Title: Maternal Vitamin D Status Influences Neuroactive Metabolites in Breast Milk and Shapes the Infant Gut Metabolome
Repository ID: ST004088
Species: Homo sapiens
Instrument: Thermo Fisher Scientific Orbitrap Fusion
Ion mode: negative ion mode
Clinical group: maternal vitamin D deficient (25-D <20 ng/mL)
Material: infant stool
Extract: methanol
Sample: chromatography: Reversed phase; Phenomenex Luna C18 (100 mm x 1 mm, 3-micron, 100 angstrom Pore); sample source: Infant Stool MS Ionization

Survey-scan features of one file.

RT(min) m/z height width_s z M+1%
18.98 375.2384 3.7e4 8 - -
18.99 362.9555 2.3e4 11 - -
19.01 505.1399 3.1e4 16 - -
19.01 469.2065 2.5e4 24 - -
19.05 309.1706 4.7e4 9 1 19
19.05 362.9827 2.4e4 21 - -
19.05 257.1759 2.3e4 11 - -
19.07 457.2264 6.1e4 22 - -
19.07 241.1445 1.2e5 15 1 14
19.09 511.3277 6.9e4 10 1 32
19.10 362.9554 2.1e4 4 - -
19.13 554.3482 1.1e5 8 1 37
19.13 421.2957 5.4e4 9 1 26
19.15 460.1728 2.4e4 19 - -
19.17 117.0192 6.3e4 9 - -
19.17 307.8558 2.3e4 112 - -
19.19 459.1693 9.8e4 16 - -
19.19 112.9855 7.2e4 28 - -
19.19 311.2227 2.5e4 16 1 26
19.20 174.9561 5.3e4 79 - -
19.21 305.1757 2.1e4 9 - -
19.25 446.1934 4.2e4 12 - -
19.25 362.9825 2.2e4 8 - -
19.26 463.3064 4.6e4 9 1 27
19.26 415.3176 2.3e4 9 - -
19.28 117.0192 6.1e4 2 - -
19.28 500.2688 3.8e4 12 1 24
19.29 362.9554 2.1e4 7 - -
19.29 295.1113 2.0e4 77 - -
19.30 493.3171 2.8e4 13 - -
19.31 389.2695 5.4e4 8 1 25
19.31 605.3304 2.8e4 8 1 36
19.31 582.2129 2.6e4 8 1 32
19.31 391.2852 9.2e4 8 1 26
19.31 117.0192 6.6e4 4 1 6
19.31 459.2728 4.2e4 9 1 28
19.32 573.3195 2.5e4 7 1 38
19.36 362.9827 2.4e4 7 - -
19.37 117.9286 3.9e4 25 1 9
19.40 407.3276 1.3e5 8 1 25
19.40 611.3796 9.1e4 12 1 39
19.41 207.1390 7.3e4 15 1 14
19.42 472.3643 7.6e4 8 1 34
19.42 117.0192 6.3e4 3 - -
19.43 309.1707 9.0e4 10 1 20
19.44 145.0506 3.9e4 25 - -
19.44 351.2303 4.4e4 9 1 22
19.44 415.1787 3.8e4 8 - -
19.45 383.2412 6.6e4 9 1 20
19.46 414.1708 4.1e4 8 - -
19.46 631.5149 2.9e4 7 1 43
19.49 617.2932 4.2e4 15 - -
19.50 117.9286 4.1e4 5 - -
19.51 362.9826 2.3e4 18 - -
19.52 480.2139 3.7e4 9 1 28
19.52 362.9838 2.2e4 2 - -
19.53 441.1587 7.1e4 12 1 27
19.53 117.0192 6.0e4 17 - -
19.54 471.2222 5.4e4 25 1 30
19.54 360.2575 3.6e4 12 1 21
19.57 146.9386 5.9e4 101 - -
19.59 362.9556 2.0e4 16 - -
19.60 387.1747 2.4e4 13 1 13
19.61 542.2794 8.8e4 29 1 32
19.61 395.2647 4.0e4 9 1 25
19.65 410.2214 5.5e4 9 1 22
19.65 446.1934 4.7e4 17 - -
19.66 471.2325 4.5e4 25 - -
19.66 117.9286 4.2e4 6 - -
19.66 492.1807 3.7e4 9 1 27
19.67 112.9855 8.0e4 11 - -
19.67 192.9288 3.1e4 80 - -
19.71 362.9828 2.3e4 12 - -
19.74 117.0192 6.0e4 3 - -
19.74 174.9561 4.7e4 3 - -
19.75 287.2228 3.6e4 9 - -
19.75 447.3114 2.9e4 9 1 32
19.75 293.1047 6.1e4 26 2 34
19.75 500.2324 5.4e4 13 - -
19.75 366.1668 4.6e4 113 - -
19.76 117.9286 3.9e4 4 - -
19.78 431.1838 3.6e4 8 1 23
19.79 362.9553 2.1e4 7 - -
19.80 145.0506 3.5e4 12 - -
19.80 517.2841 3.5e4 23 - -
19.80 349.1652 2.0e4 9 1 24
19.83 117.0192 5.9e4 8 - -
19.84 311.2227 2.6e4 10 1 21
19.86 117.9286 4.4e4 19 - -
19.86 585.3487 4.0e4 9 1 26
19.86 239.1289 2.2e4 11 - -
19.87 530.2795 4.9e4 13 - -
19.89 495.3328 7.5e4 12 1 33
19.91 593.3691 2.9e4 10 1 43
19.92 117.0192 5.9e4 11 1 6
19.93 435.2750 1.1e5 9 - -
19.93 319.1911 6.9e4 9 - -
19.97 399.1480 3.4e4 25 - -
19.97 365.1964 2.7e4 9 - -
19.97 328.1617 2.6e4 33 - -
19.97 479.1721 2.5e4 25 1 29
19.97 523.2373 2.4e4 26 - -
19.97 443.2107 7.1e4 57 - -
19.97 511.2736 6.2e4 33 - -
19.97 436.2784 3.1e4 9 1 20
19.97 534.2989 2.1e4 26 - -
20.01 417.2644 2.4e4 9 1 33
20.03 387.2538 3.2e4 10 1 27
20.05 533.2955 7.0e4 23 - -
20.06 547.2948 6.1e4 16 1 30
20.08 369.9797 5.3e4 9 1 8
20.08 117.0192 6.0e4 3 - -
20.08 145.0506 3.4e4 13 - -
20.08 599.2869 2.9e4 27 1 41
20.10 443.1744 8.7e4 29 - -
20.10 363.0749 5.2e4 16 - -
20.15 362.9828 2.5e4 31 - -
20.15 295.1549 2.4e4 9 1 18
20.16 478.1983 2.4e4 8 - -
20.19 117.0192 5.6e4 6 - -
20.21 145.0506 3.3e4 6 - -
20.21 362.9553 2.4e4 11 - -
20.22 146.9386 5.2e4 6 - -
20.22 112.9855 7.3e4 15 - -
20.23 117.9286 4.4e4 16 - -
20.25 495.2964 5.4e4 8 1 31
20.25 449.2908 2.8e4 9 1 34
20.26 481.3534 7.9e4 9 1 31
20.26 117.0192 5.8e4 4 - -
20.30 117.0192 5.4e4 7 - -
20.30 145.0506 3.4e4 6 - -
20.32 447.1856 2.3e4 13 - -
20.33 460.2761 5.1e4 12 - -
20.33 440.2993 4.7e4 10 - -
20.33 362.9830 2.2e4 12 - -
20.36 427.2620 1.1e5 10 - -
20.37 537.2156 7.1e4 13 - -
20.37 582.2129 6.1e4 11 1 32
20.37 429.2591 3.3e4 10 - -
20.37 109.3228 2.3e4 11 - -
20.38 539.2163 3.3e4 12 - -
20.38 145.0505 3.0e4 2 - -
20.38 362.9561 2.3e4 10 - -
20.39 428.2654 3.3e4 10 1 12
20.40 437.2729 5.4e4 4 1 31
20.40 509.2213 3.8e4 11 1 29
20.40 538.2190 2.5e4 12 - -
20.41 117.0192 5.8e4 5 - -
20.43 437.3122 2.8e4 6 - -
20.44 409.3433 1.3e5 10 1 25
20.46 362.9559 2.4e4 10 - -
20.47 430.1985 1.0e5 19 - -
20.50 117.0192 5.2e4 4 - -
20.50 438.2626 3.3e4 9 1 24
20.53 473.2482 2.3e4 20 - -
20.54 499.3099 4.2e4 42 - -
20.54 473.2379 2.4e4 19 - -
20.55 112.9855 7.3e4 19 - -
20.55 117.0192 5.5e4 8 - -
20.56 129.0557 7.6e4 69 - -
20.56 530.2876 4.1e4 23 - -
20.58 131.0713 3.8e4 22 - -
20.58 367.1581 3.7e4 26 - -
20.58 362.9832 2.4e4 10 - -
20.58 117.9286 4.7e4 5 - -
20.58 231.9317 4.1e4 182 - -
20.60 112.9855 7.8e4 8 - -
20.60 477.3221 2.1e4 12 - -
20.61 529.2842 1.4e5 29 - -
20.61 145.0506 3.9e4 30 - -
20.61 115.9206 3.6e4 20 - -
20.64 467.3014 5.9e4 10 1 28
20.65 468.2506 2.1e4 27 - -
20.65 202.0716 2.1e4 4 - -
20.65 516.3082 4.8e4 47 - -
20.65 176.8433 2.9e4 170 - -
20.66 307.8558 2.1e4 84 - -
20.67 146.9386 5.6e4 42 - -
20.68 117.0192 5.5e4 2 - -
20.68 117.9286 4.7e4 4 - -
20.71 467.2472 7.4e4 34 - -
20.72 362.9558 2.3e4 15 - -
20.76 117.9286 5.0e4 4 - -
20.78 117.0192 5.5e4 7 - -
20.79 383.1531 2.2e4 23 1 28
20.80 438.2624 9.1e4 9 1 22
20.81 333.2069 6.7e4 9 - -
20.81 426.2035 4.5e4 26 - -
20.82 389.2696 3.3e4 9 - -
20.83 419.2801 2.8e4 11 - -
20.83 362.9554 2.4e4 8 - -
20.84 112.9855 7.7e4 4 - -
20.84 115.9206 3.1e4 11 - -
20.84 639.4110 2.6e4 10 - -
20.88 117.0192 6.1e4 5 - -
20.88 178.8430 2.6e4 176 - -
20.88 362.9827 2.3e4 19 - -
20.90 117.9286 4.7e4 6 - -
20.90 448.3148 3.5e4 10 1 18
20.92 447.3115 1.1e5 11 - -
20.92 493.3172 3.5e4 10 1 37
20.93 315.2538 5.2e4 12 1 21
20.95 495.3328 8.1e4 11 1 32
20.96 449.3271 5.7e4 10 1 34
20.97 131.0713 4.0e4 171 - -
20.97 313.2384 2.1e4 14 - -
20.98 392.2626 2.7e4 10 - -
21.01 117.9286 4.4e4 4 - -
21.02 516.2273 3.8e4 20 - -
21.03 117.0192 5.9e4 15 - -
21.06 112.9855 7.5e4 16 - -
21.06 336.1592 3.3e4 22 - -
21.06 455.2472 3.3e4 45 - -
21.06 203.9367 2.5e4 182 - -
21.07 190.9284 9.8e4 168 - -
21.07 145.0506 3.5e4 13 - -
21.07 362.9557 2.4e4 16 - -
21.11 213.9638 9.6e4 33 - -
21.12 463.3064 9.9e4 10 1 33
21.16 431.2107 2.5e4 17 1 22
21.17 117.0192 5.0e4 2 - -
21.17 362.9558 2.2e4 8 - -
21.18 146.9386 5.6e4 48 - -
21.18 465.3221 2.3e4 9 - -
21.24 145.0506 3.3e4 21 - -
21.24 117.0192 5.1e4 6 - -
21.26 401.2654 4.3e4 10 1 22
21.26 169.9927 4.3e4 83 - -
21.26 362.9826 2.8e4 13 - -
21.26 202.0841 2.8e4 5 - -
21.26 428.1828 2.5e4 21 - -
21.26 362.9831 2.4e4 7 - -
21.26 168.9932 2.1e4 4 - -
21.27 362.9555 2.3e4 7 - -
21.30 427.1794 1.1e5 20 - -
21.31 513.2892 1.3e5 41 1 31
21.31 412.1878 3.8e4 32 1 17
21.32 117.9286 4.7e4 15 - -
21.32 415.1430 3.3e4 19 1 21
21.33 509.3121 2.3e4 9 - -
21.33 527.2685 2.1e4 79 1 26
21.36 117.0192 5.6e4 14 - -
21.36 419.2801 2.9e4 9 1 30
21.36 385.1687 2.3e4 50 - -
21.36 362.9552 2.2e4 6 - -
21.37 117.9286 4.9e4 6 - -
21.37 115.9206 3.3e4 31 - -
21.38 112.9855 7.9e4 17 - -
21.38 362.9829 2.4e4 9 - -
21.40 501.2164 2.6e4 20 - -
21.43 362.9559 2.2e4 10 - -
21.49 117.9286 4.9e4 4 - -
21.49 623.3795 3.5e4 8 1 29
21.50 422.2675 4.1e4 10 1 20
21.53 112.9855 7.6e4 5 - -
21.55 117.0192 5.7e4 7 - -
21.55 483.2058 4.4e4 31 - -
21.55 509.2967 3.8e4 12 1 29
21.55 145.0506 3.1e4 7 - -
21.56 117.9286 4.9e4 4 - -
21.56 115.9206 3.6e4 6 - -
21.58 524.2995 4.3e4 263 - -
21.58 362.9555 2.5e4 13 - -
21.59 474.8791 4.1e4 10 1 11
21.59 428.3015 2.8e4 8 1 28
21.60 540.3309 5.5e4 11 1 29
21.60 362.9828 2.8e4 15 - -
21.61 117.9286 4.8e4 2 - -
21.61 309.2070 3.1e4 21 1 25
21.61 100.9335 2.8e4 117 - -
21.61 428.8735 2.4e4 10 - -
21.62 129.0557 6.7e4 17 - -
21.62 144.9234 4.6e4 72 - -
21.62 510.2531 2.9e4 36 - -
21.64 441.1587 7.4e4 19 - -
21.65 117.0192 5.3e4 3 - -
21.66 112.9855 7.7e4 4 - -
21.66 146.9233 2.1e4 11 - -
21.69 117.0192 5.3e4 7 - -
21.70 112.9855 7.7e4 3 - -
21.70 487.2371 5.5e4 27 - -
21.70 362.9560 2.4e4 15 - -
21.72 387.1844 7.3e4 22 1 23
21.72 347.2223 2.8e4 10 1 24
21.74 145.0506 3.3e4 15 - -
21.75 112.9855 8.0e4 2 - -
21.75 146.9386 5.1e4 4 - -
21.77 115.9206 3.8e4 3 - -
21.77 117.9286 5.1e4 10 - -
21.77 481.3171 3.7e4 11 1 34
21.77 192.9288 3.3e4 155 - -
21.79 533.2791 2.7e4 18 - -
21.80 117.0192 5.5e4 2 - -
21.82 411.3589 4.7e4 10 - -
21.82 115.9206 3.9e4 5 - -
21.82 362.9824 2.6e4 7 - -
21.83 117.9286 5.0e4 4 - -
21.83 117.0192 5.3e4 5 - -
21.83 145.9308 3.2e4 81 - -
21.84 112.9855 7.8e4 10 - -
21.85 399.1480 2.7e4 20 1 22
21.86 362.9555 2.7e4 8 - -
21.86 379.2123 2.1e4 22 - -
21.87 117.9286 4.9e4 5 - -
21.90 112.9855 7.9e4 7 - -
21.90 162.9824 3.8e4 1023 - -
21.91 523.3124 2.6e4 11 1 35
21.91 362.9828 2.6e4 7 - -
21.92 362.9557 2.6e4 8 - -
21.92 571.3305 2.5e4 26 - -
21.95 129.0557 6.6e4 24 - -
21.95 145.0506 3.0e4 7 - -
21.97 423.2961 3.1e4 11 1 28
21.98 117.9286 4.4e4 4 - -
21.99 485.2214 5.2e4 23 - -
22.00 512.2770 2.3e4 24 - -
22.01 295.2277 9.1e4 11 - -
22.01 117.0192 5.2e4 2 - -
22.03 117.9286 4.6e4 2 - -
22.03 608.3177 4.2e4 11 - -
22.03 115.9206 3.5e4 5 - -
22.04 342.6425 3.7e4 21 - -
22.06 613.3800 4.4e4 10 - -
22.08 511.2735 7.6e4 41 - -
22.08 371.2547 4.4e4 10 1 22
22.08 530.3021 4.0e4 10 - -
22.09 342.1408 9.6e4 23 - -
22.09 117.9286 4.3e4 3 - -
22.09 612.2605 3.0e4 10 - -
22.09 557.3512 2.2e4 26 1 34
22.09 145.0506 3.2e4 20 - -
22.09 577.3741 2.1e4 11 - -
22.10 400.3066 4.3e4 9 1 23
22.11 117.9286 5.1e4 2 - -
22.11 362.9555 2.4e4 12 - -
22.12 112.9855 7.1e4 4 - -
22.12 369.1373 5.0e4 17 - -
22.12 115.9206 4.1e4 3 - -
22.12 362.9827 2.6e4 20 - -
22.14 389.0909 6.3e4 20 - -
22.14 112.9855 7.9e4 3 - -
22.14 117.9286 4.9e4 2 - -
22.15 117.0192 5.7e4 9 - -
22.19 117.9286 5.4e4 2 - -
22.19 530.2794 4.1e4 16 - -
22.21 117.9286 4.8e4 2 - -
22.25 339.2148 4.3e4 10 1 20
22.25 371.1523 2.3e4 8 - -
22.25 362.9553 2.3e4 10 - -
22.26 117.9286 5.2e4 6 - -
22.27 279.1254 2.6e4 17 2 35
22.29 207.1026 8.7e4 3 - -
22.29 428.1828 2.8e4 34 - -
22.30 117.0192 4.9e4 3 - -
22.31 146.9386 3.7e4 68 - -
22.32 129.0557 5.8e4 50 - -
22.33 448.2832 7.4e4 11 1 24
22.34 362.9825 2.5e4 5 - -
22.34 208.1060 2.2e4 11 - -
22.36 356.2803 4.2e4 11 1 24
22.37 117.0192 5.2e4 8 - -
22.37 362.9554 2.3e4 4 - -
22.39 117.9286 4.9e4 4 - -
22.40 523.3278 4.3e4 10 1 30
22.40 545.2791 9.3e4 34 1 34
22.40 489.1800 8.9e4 18 1 29
22.40 511.1620 5.6e4 20 1 28
22.42 115.9206 4.0e4 4 - -
22.43 112.9855 7.4e4 12 - -
22.44 427.1794 1.2e5 34 - -
22.44 362.9553 2.2e4 5 - -
22.44 314.2336 2.1e4 9 - -
22.45 415.1794 2.5e4 19 - -
22.45 315.2538 4.3e4 11 - -
22.46 117.9286 5.2e4 6 - -
22.46 362.9824 2.3e4 8 - -
22.46 352.1540 2.2e4 36 - -
22.50 377.1966 5.7e4 15 1 23
22.52 115.9206 4.3e4 5 - -
22.52 429.1587 4.3e4 22 - -
22.54 112.9855 6.8e4 3 - -
22.54 117.9286 5.1e4 3 - -
22.54 100.9335 3.1e4 11 - -
22.54 145.0506 3.0e4 33 - -
22.54 460.1727 2.3e4 61 - -
22.55 115.9206 4.3e4 2 - -
22.57 362.9554 2.4e4 20 - -
22.59 362.9832 2.6e4 5 - -
22.61 445.1900 1.2e5 22 - -
22.61 115.9206 4.9e4 15 - -
22.61 117.9286 4.8e4 4 - -
22.62 362.9825 2.2e4 7 - -
22.63 446.1934 2.5e4 23 - -
22.66 117.0192 5.0e4 14 - -
22.66 625.3437 2.1e4 14 - -
22.67 117.9286 5.3e4 3 - -
22.68 202.0714 2.0e4 2 - -
22.69 295.2277 8.6e4 11 - -
22.69 437.2866 5.8e4 12 1 14
22.69 483.2058 5.2e4 24 - -
